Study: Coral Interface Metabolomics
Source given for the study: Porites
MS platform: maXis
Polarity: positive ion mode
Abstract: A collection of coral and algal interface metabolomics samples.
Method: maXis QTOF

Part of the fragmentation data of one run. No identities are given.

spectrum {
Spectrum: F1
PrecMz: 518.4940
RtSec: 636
m/z (Th), I
110.069, 42
123.042, 45
133.091, 61
140.908, 60
143.127, 51
157.186, 59
190.016, 43
208.893, 59
210.038, 45
217.895, 42
227.202, 100
234.028, 43
254.060, 65
254.826, 60
256.820, 47
279.089, 49
280.262, 87
285.142, 53
289.127, 43
300.365, 42
310.172, 54
315.201, 51
319.216, 55
355.969, 46
385.222, 48
401.269, 59
475.070, 45
515.356, 50
}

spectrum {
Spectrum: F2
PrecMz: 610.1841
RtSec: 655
m/z (Th), I
103.952, 14
147.066, 23
149.045, 25
150.046, 22
165.073, 13
167.055, 18
221.084, 38
225.039, 13
236.122, 14
239.099, 25
268.983, 19
269.225, 14
270.325, 14
281.048, 31
282.286, 16
285.011, 37
286.005, 14
290.094, 14
299.063, 34
301.067, 18
310.309, 24
355.071, 100
356.066, 25
357.073, 17
415.041, 21
416.040, 14
418.994, 42
607.320, 13
}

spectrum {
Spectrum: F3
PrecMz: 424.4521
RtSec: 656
m/z (Th), I
82.944, 13
87.975, 10
96.923, 14
101.062, 13
114.033, 9
133.084, 13
139.118, 17
162.998, 11
175.036, 10
181.078, 9
196.861, 11
198.085, 14
200.197, 34
205.181, 13
228.226, 11
240.063, 13
241.068, 13
253.132, 12
256.266, 11
257.266, 12
280.159, 11
280.912, 11
298.359, 12
310.351, 10
392.946, 12
405.257, 10
410.142, 10
424.450, 100
}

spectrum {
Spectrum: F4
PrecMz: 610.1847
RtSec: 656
m/z (Th), I
147.066, 9
149.046, 22
167.056, 12
221.083, 35
239.095, 57
240.096, 22
241.091, 11
242.088, 8
268.977, 8
281.052, 18
285.009, 52
286.026, 13
287.016, 7
299.063, 31
300.067, 13
309.328, 8
344.974, 16
345.978, 10
346.968, 7
355.071, 100
356.071, 36
357.069, 25
373.076, 10
400.984, 12
415.040, 12
416.041, 15
418.995, 26
420.001, 11
}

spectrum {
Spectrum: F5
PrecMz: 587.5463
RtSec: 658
m/z (Th), I
140.900, 20
162.105, 9
190.018, 8
199.008, 13
203.895, 11
217.097, 11
227.112, 12
229.012, 8
242.848, 10
244.030, 8
244.844, 9
249.115, 10
254.829, 9
255.036, 10
269.247, 9
270.138, 10
307.792, 9
321.803, 10
328.124, 9
333.192, 9
336.010, 10
366.805, 9
395.266, 8
455.216, 12
498.456, 10
519.129, 10
585.526, 9
587.546, 100
}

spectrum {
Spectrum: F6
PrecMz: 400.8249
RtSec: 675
m/z (Th), I
80.955, 11
82.944, 20
104.008, 14
113.075, 12
122.068, 15
123.080, 11
137.096, 11
138.907, 10
140.077, 10
147.002, 12
165.125, 11
175.035, 12
203.065, 10
206.892, 10
211.096, 12
216.920, 16
223.109, 10
224.948, 11
243.068, 10
283.261, 10
289.700, 13
290.960, 12
313.139, 10
335.150, 10
341.222, 14
399.207, 44
399.270, 10
399.304, 100
}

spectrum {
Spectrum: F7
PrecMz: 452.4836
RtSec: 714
m/z (Th), I
88.077, 8
102.089, 4
107.099, 5
107.967, 5
115.961, 3
130.123, 4
147.998, 4
170.029, 3
195.106, 3
197.018, 3
198.866, 4
200.203, 4
214.254, 4
228.231, 14
229.231, 8
243.125, 4
245.154, 3
253.113, 4
256.265, 5
258.819, 3
277.107, 4
279.963, 3
284.293, 5
286.150, 3
372.666, 4
381.180, 3
433.269, 3
452.484, 100
}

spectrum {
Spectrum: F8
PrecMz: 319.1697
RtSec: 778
m/z (Th), I
50.970, 11
107.062, 12
109.102, 12
110.049, 10
121.087, 13
144.083, 13
145.049, 13
184.989, 11
190.074, 12
193.093, 9
200.859, 11
211.098, 12
212.113, 9
213.112, 28
214.135, 10
215.105, 12
225.129, 12
236.104, 12
252.078, 9
260.119, 11
262.159, 12
263.152, 12
278.134, 17
278.162, 9
279.120, 10
280.127, 11
281.163, 12
319.167, 100
}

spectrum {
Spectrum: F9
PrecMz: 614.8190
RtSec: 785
m/z (Th), I
80.946, 15
148.932, 20
158.965, 29
163.966, 16
205.117, 17
213.994, 12
216.924, 100
218.921, 51
226.953, 36
226.989, 13
256.167, 12
257.167, 15
267.040, 12
283.985, 12
284.812, 13
287.155, 12
300.815, 14
311.296, 13
335.151, 12
342.940, 13
352.917, 12
398.184, 15
410.845, 14
419.403, 13
457.205, 12
472.879, 13
489.232, 12
517.330, 18
}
